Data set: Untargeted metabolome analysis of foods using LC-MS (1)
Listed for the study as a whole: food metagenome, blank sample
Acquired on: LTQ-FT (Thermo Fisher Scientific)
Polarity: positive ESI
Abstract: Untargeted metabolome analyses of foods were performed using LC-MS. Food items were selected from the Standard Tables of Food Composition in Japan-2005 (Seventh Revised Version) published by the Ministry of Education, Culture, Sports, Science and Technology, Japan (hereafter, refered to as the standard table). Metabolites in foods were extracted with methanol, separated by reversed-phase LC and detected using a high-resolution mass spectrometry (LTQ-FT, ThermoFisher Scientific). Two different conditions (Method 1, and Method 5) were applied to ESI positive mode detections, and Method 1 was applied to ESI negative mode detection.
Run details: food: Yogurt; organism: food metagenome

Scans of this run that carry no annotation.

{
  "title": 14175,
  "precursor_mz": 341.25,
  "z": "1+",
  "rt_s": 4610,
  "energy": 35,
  "m_z": [323.265],
  "RelativeIntensity": [100]
}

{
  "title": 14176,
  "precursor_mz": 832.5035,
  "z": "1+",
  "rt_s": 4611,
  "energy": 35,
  "m_z": [815.341, 247.291, 814.149, 579.141, 750.991, 313.195, 357.042, 791.408, 298.963, 269.098],
  "RelativeIntensity": [100, 6, 6, 5, 5, 5, 5, 5, 4, 4]
}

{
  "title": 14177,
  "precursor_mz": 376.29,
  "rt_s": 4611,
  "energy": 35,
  "m_z": [359.228, 327.105, 341.344, 246.164, 179.193, 117.991, 308.853, 225.073, 245.051, 340.394, 334.759, 249.248],
  "RelativeIntensity": [100, 64, 57, 48, 43, 41, 38, 38, 31, 23, 15, 13]
}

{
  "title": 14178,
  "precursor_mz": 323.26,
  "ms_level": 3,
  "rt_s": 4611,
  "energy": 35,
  "m_z": [305.312, 245.300, 183.092, 168.946, 247.143, 217.224, 154.997, 196.953, 166.989, 121.039, 148.979, 157.104, 303.158, 151.245, 295.227, 224.966, 209.380, 267.221, 171.176, 227.417, 198.768, 299.373, 241.109, 128.957, 111.150, 304.699, 233.163],
  "RelativeIntensity": [100, 33, 27, 18, 16, 11, 10, 9, 9, 9, 8, 8, 8, 7, 6, 6, 6, 6, 6, 5, 5, 5, 5, 5, 5, 4, 4]
}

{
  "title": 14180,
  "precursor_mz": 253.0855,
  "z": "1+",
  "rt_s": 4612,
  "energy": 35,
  "m_z": [151.050, 235.140, 217.262, 184.964, 231.960, 169.022, 238.146, 224.957, 167.056, 226.219, 211.097, 94.942, 210.227, 178.926, 129.085, 193.207, 251.146, 133.041, 123.065, 194.202],
  "RelativeIntensity": [100, 81, 23, 16, 14, 11, 11, 10, 9, 9, 8, 7, 7, 7, 7, 6, 6, 5, 5, 4]
}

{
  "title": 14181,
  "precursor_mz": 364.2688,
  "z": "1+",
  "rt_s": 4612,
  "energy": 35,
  "m_z": [347.182, 305.026, 346.086, 139.066, 223.097, 149.017, 151.160, 126.955, 134.945, 277.244, 195.195, 207.252, 333.172, 156.886, 259.957, 219.273, 155.084, 221.030, 137.136, 251.064, 315.348, 143.068],
  "RelativeIntensity": [100, 56, 54, 19, 18, 15, 14, 13, 11, 10, 8, 8, 8, 6, 6, 6, 6, 5, 5, 4, 4, 4]
}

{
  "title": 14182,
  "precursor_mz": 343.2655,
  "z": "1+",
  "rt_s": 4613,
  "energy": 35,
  "m_z": [325.260, 307.294],
  "RelativeIntensity": [100, 5]
}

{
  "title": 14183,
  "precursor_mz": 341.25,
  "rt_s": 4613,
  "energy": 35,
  "m_z": [323.274, 247.200],
  "RelativeIntensity": [100, 6]
}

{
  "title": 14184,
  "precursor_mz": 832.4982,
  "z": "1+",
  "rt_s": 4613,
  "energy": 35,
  "m_z": [815.378, 269.312, 583.976, 797.279, 814.002, 795.141, 445.219, 403.317, 299.113, 576.771],
  "RelativeIntensity": [100, 13, 6, 5, 5, 5, 5, 4, 4, 4]
}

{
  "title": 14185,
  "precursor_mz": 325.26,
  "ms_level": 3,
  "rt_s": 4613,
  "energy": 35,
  "m_z": [307.249, 247.265, 197.205, 269.152, 169.071, 243.200, 121.060, 176.978, 225.175, 180.986, 151.091, 265.192, 279.171, 211.249, 206.941, 137.263, 109.041, 156.912, 213.147, 184.993, 223.276, 171.115],
  "RelativeIntensity": [100, 30, 11, 9, 8, 7, 7, 7, 6, 6, 5, 5, 5, 5, 5, 5, 5, 4, 4, 4, 4, 4]
}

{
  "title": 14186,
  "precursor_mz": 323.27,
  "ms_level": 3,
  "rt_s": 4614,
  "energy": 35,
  "m_z": [305.238, 245.143, 281.547, 183.001, 287.246, 169.073, 247.365, 135.058, 197.065, 106.891, 158.962, 156.832, 205.235, 93.075, 295.355, 171.139, 195.074, 255.248, 277.135, 131.276, 133.298, 225.285, 241.195, 217.123, 120.991, 105.195, 227.094, 155.423],
  "RelativeIntensity": [100, 31, 26, 22, 17, 16, 16, 13, 10, 9, 9, 8, 8, 8, 7, 7, 7, 6, 6, 6, 6, 6, 5, 5, 5, 5, 5, 5]
}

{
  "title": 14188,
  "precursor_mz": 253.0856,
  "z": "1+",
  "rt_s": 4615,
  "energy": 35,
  "m_z": [151.043, 235.045, 129.009, 211.085, 171.161, 195.155, 207.072, 178.994, 217.210, 239.154, 152.064, 189.232, 238.218, 167.049, 199.195, 232.914, 231.911, 165.101, 134.124],
  "RelativeIntensity": [100, 66, 16, 15, 14, 13, 11, 11, 10, 8, 7, 7, 6, 6, 6, 6, 6, 5, 5]
}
